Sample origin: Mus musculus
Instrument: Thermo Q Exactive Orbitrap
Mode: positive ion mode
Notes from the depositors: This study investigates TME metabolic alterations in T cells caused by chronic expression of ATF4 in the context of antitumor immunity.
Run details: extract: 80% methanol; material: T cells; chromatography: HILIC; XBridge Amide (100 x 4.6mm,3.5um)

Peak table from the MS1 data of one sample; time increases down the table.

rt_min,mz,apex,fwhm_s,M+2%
9.09,190.0973,3.1e4,35,-
9.12,218.9429,2.0e5,39,-
9.12,327.2634,1.4e5,17,-
9.12,206.0478,8.3e4,13,-
9.12,187.1439,5.4e4,49,-
9.12,148.1156,5.2e4,123,-
9.12,273.2170,3.3e4,7,-
9.12,220.9409,3.1e4,29,-
9.12,96.9277,2.7e4,29,-
9.14,112.8956,2.2e5,41,-
9.14,96.9217,1.8e5,52,-
9.14,117.1023,1.0e5,59,-
9.14,223.1648,9.7e4,17,-
9.14,288.0741,7.8e4,10,-
9.14,114.8927,6.4e4,34,-
9.14,104.1030,5.2e4,7,-
9.14,89.0835,2.9e4,15,-
9.14,217.1043,2.5e4,15,-
9.14,121.9693,2.1e4,25,-
9.17,257.1855,2.4e5,24,-
9.17,202.9690,2.1e5,37,-
9.17,176.8750,9.0e4,35,-
9.17,80.9478,7.6e4,42,-
9.17,234.9168,6.3e4,34,-
9.17,98.9187,5.2e4,66,-
9.17,62.9819,4.4e4,56,-
9.17,237.1804,4.2e4,10,-
9.17,286.1755,3.1e4,20,-
9.17,252.1086,2.8e4,29,-
9.17,218.8596,2.7e4,29,-
9.17,178.9716,2.7e4,10,-
9.17,216.9272,2.6e4,12,-
9.17,210.1233,2.5e4,69,-
9.17,208.0134,2.5e4,24,-
9.17,174.0759,2.4e4,27,-
9.20,106.0457,6.3e4,116,-
9.20,162.8991,3.4e4,30,-
9.20,154.8801,2.7e4,24,-
9.20,152.0816,2.4e4,10,-
9.20,154.1224,2.3e4,12,-
9.23,106.0893,1.2e5,15,-
9.23,144.0421,8.9e4,17,-
9.23,180.9872,4.2e4,59,-
9.23,106.0910,3.8e4,13,-
9.23,198.1235,3.2e4,42,-
9.26,128.0682,2.0e5,17,-
9.26,104.1031,1.1e5,8,-
9.26,150.9765,1.1e5,47,-
9.26,107.0831,4.8e4,17,-
9.26,222.0046,2.5e4,49,-
9.26,237.9785,2.2e4,35,-
9.28,138.9382,1.8e5,44,-
9.28,132.1183,1.0e5,13,-
9.28,105.1040,8.3e4,27,-
9.28,104.1020,4.9e4,15,-
9.28,132.1240,4.1e4,25,-
9.28,180.1017,2.8e4,32,-
9.28,106.0987,2.6e4,12,-
9.28,242.1744,2.4e4,29,-
9.28,193.0968,2.0e4,12,-
9.31,106.0815,4.1e4,19,-
9.31,183.0612,2.2e4,22,-
9.34,118.0825,1.1e5,8,-
9.34,104.1189,3.9e4,24,-
9.34,152.8882,3.8e4,34,-
9.34,216.1590,2.6e4,44,-
9.37,132.0968,5.0e5,35,-
9.37,160.9012,2.4e5,35,-
9.37,144.9272,2.3e5,34,-
9.37,94.9296,1.7e5,44,-
9.37,186.9951,9.5e4,35,-
9.37,122.9455,9.5e4,51,-
9.37,106.9715,4.1e4,32,-
9.37,161.9926,3.7e4,52,-
9.37,258.1888,3.1e4,22,-
9.37,203.1024,2.9e4,34,-
9.37,237.1230,2.7e4,10,-
9.37,120.0927,2.5e4,10,-
9.37,168.0905,2.3e4,37,-
9.37,200.8936,2.1e4,17,-
9.40,104.9923,5.3e5,51,-
9.40,146.0186,2.1e5,46,-
9.40,78.9556,1.9e5,47,-
9.40,135.0027,5.9e4,35,-
9.40,138.9194,4.7e4,44,-
9.40,121.9742,3.3e4,56,-
9.40,479.3578,3.1e4,20,-
9.40,247.2163,3.0e4,37,-
9.40,82.9448,2.9e4,34,-
9.40,198.1315,2.1e4,8,-
9.40,147.9979,2.1e4,25,-
9.42,128.9536,8.1e4,34,-
9.42,310.1126,6.5e4,17,-
9.42,166.0932,4.4e4,27,-
9.42,104.1135,3.4e4,25,-
9.42,263.1386,2.9e4,37,-
9.42,133.1103,2.7e4,30,-
9.45,104.0944,3.7e4,14,-
9.45,201.1676,3.2e4,86,-
9.45,189.1019,3.2e4,57,-
